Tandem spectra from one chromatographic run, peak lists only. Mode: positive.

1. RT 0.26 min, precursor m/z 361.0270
**Minor [≤ 5 %]** 85.0298 97.0299 138.0362 144.0253 145.0496 147.0405 153.0383 162.0406 163.0295 167.0176 174.0402 175.0278 186.0316 191.0391 201.0602 204.0413 205.0394 215.0387 221.0533 264.0674 265.0532 273.0791 275.0623 281.0730
**Moderate [5–25 %]** 127.0401 143.0186 155.0187 161.0301 173.0295 183.0504 192.0546 233.0497 245.0515 263.0623
**Major [> 25 %]** 185.0415 203.0521

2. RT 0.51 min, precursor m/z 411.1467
**Minor [≤ 5 %]** 183.0235 185.0423 230.0381 233.0890
**Moderate [5–25 %]** 203.0518 232.0869
**Major [> 25 %]** 229.0313 231.0839

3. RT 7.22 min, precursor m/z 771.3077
**Moderate [5–25 %]** 237.0782 267.1196 385.1429 399.1279 427.1609
**Major [> 25 %]** 771.3060

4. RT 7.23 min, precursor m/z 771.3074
**Moderate [5–25 %]** 385.1468 399.1231 711.2866
**Major [> 25 %]** 771.3022

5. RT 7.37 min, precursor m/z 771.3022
**Minor [≤ 5 %]** 109.0315 197.0809 219.0626 237.0706 279.0847 307.1141 339.1062 357.1088 385.1467 395.1646 399.1288 437.1782 456.1874 683.2580 711.2881
**Moderate [5–25 %]** 367.1351 427.1572 428.1595 455.1843
**Major [> 25 %]** 771.3043

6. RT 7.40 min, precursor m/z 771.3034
**Minor [≤ 5 %]** 169.0455 197.0819 219.0638 339.1046 367.1399 399.1331 409.1406 428.1622 456.1944
**Moderate [5–25 %]** 427.1572 455.1878
**Major [> 25 %]** 771.3037

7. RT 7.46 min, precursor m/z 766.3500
**Moderate [5–25 %]** 127.0402 170.0529 267.1237 339.1011 345.1544
**Major [> 25 %]** 109.0284 167.0704 169.0495 197.0804 367.1377 399.1267 427.1548 455.1877

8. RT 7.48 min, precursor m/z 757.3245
**Moderate [5–25 %]** 325.1258 367.1347 385.1493 395.1718 413.1748 414.1821 456.2040 483.2175
**Major [> 25 %]** 455.1874 757.3240

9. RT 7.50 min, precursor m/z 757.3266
**Moderate [5–25 %]** 307.1244 325.1324 367.1331 368.1530 385.1416 395.1667 413.1822 456.1893
**Major [> 25 %]** 455.1901 483.2212 757.3283

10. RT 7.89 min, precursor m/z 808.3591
**Minor [≤ 5 %]** 212.0627 261.0741 307.1176 321.0930 327.1398 339.1072 381.1194 388.1696 415.1979 623.2427 754.2990
**Moderate [5–25 %]** 127.0379 170.0529 191.0297 198.0822 219.0632 240.0943 268.1284 279.0839 349.1264 359.1316 367.1378 387.1654 399.1256 409.1458 427.1574 437.1779 455.1892 725.2700 753.2958
**Major [> 25 %]** 109.0286 169.0499 197.0813 211.0594 239.0919 267.1232

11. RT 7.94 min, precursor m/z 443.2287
**Minor [≤ 5 %]** 267.1223
**Moderate [5–25 %]** 109.0285 127.0404 198.0830
**Major [> 25 %]** 197.0809

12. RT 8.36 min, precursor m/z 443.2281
**Minor [≤ 5 %]** 81.0390 110.0327 199.0841 267.1241
**Moderate [5–25 %]** 109.0287 127.0394 198.0851
**Major [> 25 %]** 197.0814

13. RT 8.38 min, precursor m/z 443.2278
**Minor [≤ 5 %]** 151.0754 199.0874
**Moderate [5–25 %]** 109.0283 127.0391 198.0848 267.1228
**Major [> 25 %]** 197.0811

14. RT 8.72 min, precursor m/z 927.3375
**Minor [≤ 5 %]** 197.0795 219.0610 437.1808 455.1895 456.1863 872.3900
**Moderate [5–25 %]** 871.3873
**Major [> 25 %]** 869.3781 870.3839

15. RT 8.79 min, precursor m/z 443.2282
**Minor [≤ 5 %]** 267.1229
**Moderate [5–25 %]** 109.0290 127.0391 198.0845
**Major [> 25 %]** 197.0812

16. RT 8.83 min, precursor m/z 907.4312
**Moderate [5–25 %]** 109.0284 127.0395 170.0556 198.0830 211.0605 240.0908 268.1245 387.1653 415.1929 443.2270 499.1870 855.4008
**Major [> 25 %]** 169.0493 197.0814 239.0911 267.1225

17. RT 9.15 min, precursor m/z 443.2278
**Minor [≤ 5 %]** 128.0418 199.0845 267.1210
**Moderate [5–25 %]** 109.0285 127.0390 198.0849
**Major [> 25 %]** 197.0810

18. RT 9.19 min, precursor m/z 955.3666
**Minor [≤ 5 %]** 197.0840 198.0882 267.1239 437.1806 455.1866 465.2148 809.3380 897.1547 900.4218 901.4124 955.3622
**Moderate [5–25 %]** 899.4127
**Major [> 25 %]** 897.4098 898.4118

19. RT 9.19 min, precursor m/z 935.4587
**Minor [≤ 5 %]** 110.0312 127.0387 170.0540 240.0929 355.1762 416.1934 444.2341
**Moderate [5–25 %]** 109.0282 169.0479 198.0839 239.0906 268.1262 415.1984 443.2307
**Major [> 25 %]** 197.0809 267.1228

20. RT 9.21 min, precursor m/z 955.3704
**Minor [≤ 5 %]** 109.0300 197.0799 267.1248 465.2068 483.2227 897.2772 897.5571 900.4152
**Moderate [5–25 %]** 899.4143
**Major [> 25 %]** 897.4098 898.4109

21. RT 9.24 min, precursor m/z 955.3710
**Minor [≤ 5 %]** 455.1844 897.2559 900.3970
**Moderate [5–25 %]** 899.4114
**Major [> 25 %]** 897.4113 898.4092

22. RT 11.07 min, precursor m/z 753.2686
**Minor [≤ 5 %]** 380.7522 438.7953 473.9720
**Moderate [5–25 %]** 117.0906 175.1352 190.9030 247.8274 380.2450 389.2507 396.9339 409.2677 415.9390 429.2839 435.2874 438.2891 454.9721 467.3114 493.6750 496.3273 496.8346 525.3596 525.8427 551.3682 554.3766 554.8763 583.3919 583.8958 612.4063 612.9171 641.4276 641.9331 670.4611 679.4658 699.9753 737.5131
**Major [> 25 %]** 753.2672

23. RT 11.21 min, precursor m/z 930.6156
**Minor [≤ 5 %]** 200.1219 258.1691 307.2586 417.2423 475.2980 533.3363
**Moderate [5–25 %]** 591.3720 649.4199 707.4530 765.4792 928.1391 928.6419
**Major [> 25 %]** 930.6172

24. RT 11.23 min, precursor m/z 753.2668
**Minor [≤ 5 %]** 186.1232 380.7441 389.2454 416.2737 435.2811 438.7901 447.2929 454.9674 455.3067 473.9769 496.8214 505.3301 554.8796 583.8950 612.9127 613.4092 737.4948
**Moderate [5–25 %]** 117.0924 380.2420 409.2715 415.9407 438.2858 467.3046 496.3278 525.3548 525.8530 554.3669 583.3943 612.4117 641.4346 641.9375 670.4543 670.9634 699.4866 699.9797
**Major [> 25 %]** 753.2673

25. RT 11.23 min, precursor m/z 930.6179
**Minor [≤ 5 %]** 200.1241 203.1253 229.1427 359.2048 417.2417 475.2921 533.3423 708.4676 765.4935 881.5674 928.1368 928.6332
**Moderate [5–25 %]** 591.3727 649.4199 707.4515 823.5422
**Major [> 25 %]** 930.6159

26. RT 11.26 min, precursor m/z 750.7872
**Major [> 25 %]** 351.2233 371.2365 380.2448 380.7508 389.2538 396.9271 409.2649 409.7640 415.9381 416.2721 435.2873 438.2867 447.2946 467.3058 473.9796 474.3160 493.3299 493.6682 493.9973 496.3272 496.8262 513.0042 525.3524 526.3531 554.3708 554.8738 583.3951 612.4052 612.9152 613.4128 641.4319 670.4654 699.4726 699.9699 728.4940 728.9997

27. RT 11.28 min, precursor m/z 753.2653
**Minor [≤ 5 %]** 117.0923 157.1031 186.1211 313.1943 380.2475 409.7699 429.2796 438.7956 447.2926 454.9720 474.3179 496.8356 505.3312 525.8466 554.8690 563.3738 583.8959 641.9394 679.4617 699.9754 728.4936 737.5026
**Moderate [5–25 %]** 409.2685 438.2899 467.3080 473.9812 496.3304 525.3519 554.3699 583.3893 612.4147 612.9163 641.4331 670.4562 699.4758
**Major [> 25 %]** 753.2667

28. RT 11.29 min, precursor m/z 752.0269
**Major [> 25 %]** 117.0912 157.1049 351.2261 380.2465 389.2496 409.2652 409.7660 435.2876 438.2855 447.2886 467.3049 467.8059 487.3316 493.6634 496.3290 496.8272 512.6763 525.3528 525.8575 532.3552 554.3741 563.3766 583.3836 583.8873 612.4180 621.4216 641.4345 641.9359 642.4376 670.4535 670.9535 679.4712 699.4798 699.9757 729.0029 737.5104

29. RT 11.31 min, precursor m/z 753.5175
**Minor [≤ 5 %]** 351.2250 435.2856 447.2922 473.9837 532.3570 679.4669 680.4621 699.4812 737.4999
**Moderate [5–25 %]** 175.1326 380.2473 409.2684 415.9345 438.2898 438.7883 467.3057 467.8120 474.3131 493.3235 496.3286 512.6744 525.3524 525.8544 551.7039 554.3729 554.8669 583.3896 584.3928 612.4148 612.9158 641.4252 641.9401 670.4586 699.9852 728.4900
**Major [> 25 %]** 753.5180

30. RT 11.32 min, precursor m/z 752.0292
**Major [> 25 %]** 117.0912 157.1228 175.1321 186.1250 380.2496 389.2502 409.2644 416.2766 435.2850 438.2888 447.2965 454.9719 467.3109 467.8096 468.3059 473.9779 493.3279 496.3303 525.3516 532.0228 554.3739 563.3859 583.3911 583.8990 584.3987 612.4127 612.9139 641.4334 641.9339 670.4556 670.9496 699.4764 699.9738 700.4806 728.4999 737.5054

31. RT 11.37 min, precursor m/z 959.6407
**Minor [≤ 5 %]** 157.1239 200.1217 235.1573 307.2624 475.2886 533.3383 591.3807 649.4065 707.4554 708.4440 765.4913 881.5825 940.6212 957.1562
**Moderate [5–25 %]** 87.0446 957.6685
**Major [> 25 %]** 959.6405

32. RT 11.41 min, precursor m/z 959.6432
**Minor [≤ 5 %]** 99.0819 115.0784 200.1243 649.4086 707.4615 708.4680 939.6501 957.1621
**Moderate [5–25 %]** 533.3350 591.3774 765.4993 957.6608
**Major [> 25 %]** 959.6390

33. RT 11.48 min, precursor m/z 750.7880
**Major [> 25 %]** 377.2459 380.2461 396.9267 409.2677 409.7700 415.9393 416.2749 429.2825 435.2928 438.2866 438.7851 447.2955 454.9677 467.3101 467.8111 473.9794 474.3175 493.3257 493.6660 496.3338 496.8352 512.6799 513.0087 525.3470 525.8516 532.0225 554.3690 554.8730 583.3914 583.8845 612.4135 641.4386 641.9397 670.4553 699.4763 737.5014

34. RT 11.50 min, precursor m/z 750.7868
**Major [> 25 %]** 117.0912 380.2428 380.7480 389.2477 409.2678 409.7726 415.9456 416.2717 435.2847 438.2876 447.2934 454.9703 467.3072 473.9796 474.3150 493.3259 493.6674 496.3273 512.6788 513.0042 525.3536 525.8521 532.0228 551.7056 554.3679 554.8734 583.3926 583.8936 612.4172 612.9125 641.4334 641.9338 670.4560 670.9594 699.4788 699.9753

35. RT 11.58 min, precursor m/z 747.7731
**Major [> 25 %]** 157.1039 186.1224 313.1971 377.2419 380.2472 409.2649 409.7653 435.2876 435.9535 438.2873 438.7914 447.2883 467.3149 467.8121 473.9815 487.3238 493.3282 496.3277 496.8415 505.3360 512.6769 513.0073 525.3491 525.8514 532.0177 554.3743 554.8758 583.3908 583.8900 612.4127 612.9122 641.4382 641.9351 670.9633 728.4980 737.5098

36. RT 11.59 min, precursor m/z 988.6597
**Minor [≤ 5 %]** 115.0756 291.2153 417.2443 591.3856 641.4415 641.9407 649.4137 853.5898
**Moderate [5–25 %]** 87.0444 99.0813 117.0916 157.1202 175.1342 186.1264 389.2634 438.2888 438.7767 467.3098 496.3283 496.8265 525.3489 554.3773 554.8720 583.3955 603.4062 612.4196 612.9084 670.4549 670.9564 699.4722 728.4990 757.5245 765.4962 986.1680 986.6807
**Major [> 25 %]** 988.6611

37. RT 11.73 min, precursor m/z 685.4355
**Major [> 25 %]** 685.4360

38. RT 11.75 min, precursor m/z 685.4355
**Minor [≤ 5 %]** 609.3988
**Major [> 25 %]** 685.4357

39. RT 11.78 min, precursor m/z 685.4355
**Minor [≤ 5 %]** 609.3981
**Major [> 25 %]** 685.4360

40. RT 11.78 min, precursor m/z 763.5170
**Minor [≤ 5 %]** 415.9427 435.2827 513.0179 532.0286 551.3735 554.3688 554.8640 574.3943 603.4048 641.4220
**Moderate [5–25 %]** 102.0770
**Major [> 25 %]** 101.0714

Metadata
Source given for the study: food fermentation metagenome
Acquired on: maXis
Preparation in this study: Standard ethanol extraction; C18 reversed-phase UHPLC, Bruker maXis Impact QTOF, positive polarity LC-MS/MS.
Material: Jarritos Mango Flavor
Extract: ethanol
Method: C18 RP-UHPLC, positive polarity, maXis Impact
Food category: Carbonated_noncitrus_juice_drink
Dataset: GFOP - Food - Plate18 fermentedLQ
